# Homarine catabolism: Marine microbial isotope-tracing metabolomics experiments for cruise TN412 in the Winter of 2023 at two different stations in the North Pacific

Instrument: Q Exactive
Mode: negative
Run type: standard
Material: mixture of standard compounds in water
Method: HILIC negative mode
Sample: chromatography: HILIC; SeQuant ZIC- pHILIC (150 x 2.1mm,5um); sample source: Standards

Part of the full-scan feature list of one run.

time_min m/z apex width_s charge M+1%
23.44 82.029 8.9e5 7 - -
23.47 132.983 1.0e6 15 - -
23.48 65.013 1.2e6 8 - -
23.48 132.056 8.7e5 14 - -
23.53 82.029 9.9e5 4 - -
23.53 81.045 6.2e5 27 - -
23.55 61.987 2.6e6 9 - -
23.61 111.019 6.0e5 8 - -
23.64 82.029 1.2e6 8 - -
23.64 132.983 9.2e5 6 - -
23.73 82.029 1.2e6 7 - -
23.73 132.056 1.1e6 17 - -
23.73 132.983 9.2e5 5 - -
23.77 105.045 6.6e5 41 - -
23.77 75.008 6.1e5 30 - -
23.79 66.009 9.1e5 29 - -
23.81 132.056 9.1e5 15 - -
23.82 108.019 6.9e5 10 - -
23.84 132.983 9.2e5 9 - -
23.85 61.987 1.8e6 5 - -
23.85 97.040 8.0e5 33 - -
23.96 132.983 8.5e5 6 - -
24.05 109.040 4.9e6 99 - -
24.05 66.009 1.0e6 16 - -
24.05 99.019 9.6e5 37 - -
24.05 132.983 7.5e5 6 - -
24.05 123.019 5.5e5 53 - -
24.11 66.009 1.1e6 15 - -
24.11 132.056 9.4e5 48 - -
24.13 91.029 2.3e6 98 1 6
24.13 65.013 1.9e6 85 - -
24.13 82.029 1.4e6 70 - -
24.13 76.987 1.1e6 11 - -
24.13 108.019 9.8e5 29 - -
24.13 97.040 8.1e5 13 1 7
24.13 81.045 7.8e5 20 1 5
24.13 105.045 7.3e5 23 - -
24.13 93.008 6.8e5 59 - -
24.14 96.008 9.4e5 35 - -
24.14 124.051 6.2e5 98 - -
24.16 99.019 9.9e5 17 1 5
24.16 121.040 8.5e5 64 - -
24.16 72.992 5.8e5 38 - -
24.21 96.008 9.6e5 9 - -
24.21 97.040 7.9e5 13 - -
24.27 132.983 5.8e5 9 - -
24.28 61.987 2.1e6 7 - -
24.34 69.008 7.6e5 84 - -
24.39 81.045 6.9e5 8 - -
24.44 72.992 5.8e5 36 - -
24.45 75.008 9.7e5 71 - -
24.48 61.987 2.0e6 5 - -
24.57 105.045 7.2e5 32 - -
24.57 93.008 6.8e5 16 - -
24.59 99.019 1.1e6 16 - -
24.59 108.019 1.1e6 41 - -
24.59 114.019 5.9e5 77 - -
24.59 85.003 5.8e5 73 - -
24.59 123.019 5.6e5 12 - -
24.63 140.046 5.5e5 29 - -
24.65 81.045 7.1e5 27 - -
24.66 68.013 5.1e6 85 1 4
24.66 65.997 1.2e6 79 - -
24.66 111.019 1.0e6 81 - -
24.66 96.008 1.0e6 28 - -
24.66 97.040 8.8e5 28 1 6
24.76 99.019 1.1e6 9 - -
24.77 61.987 2.4e6 4 - -
24.77 66.009 1.1e6 39 - -
24.77 65.997 1.1e6 14 - -
24.79 61.987 6.6e5 7 - -
24.82 99.019 9.2e5 5 - -
24.85 93.008 6.8e5 20 - -
24.94 99.019 9.5e5 10 - -
24.94 105.045 6.9e5 4 - -
24.97 61.987 2.0e6 5 - -
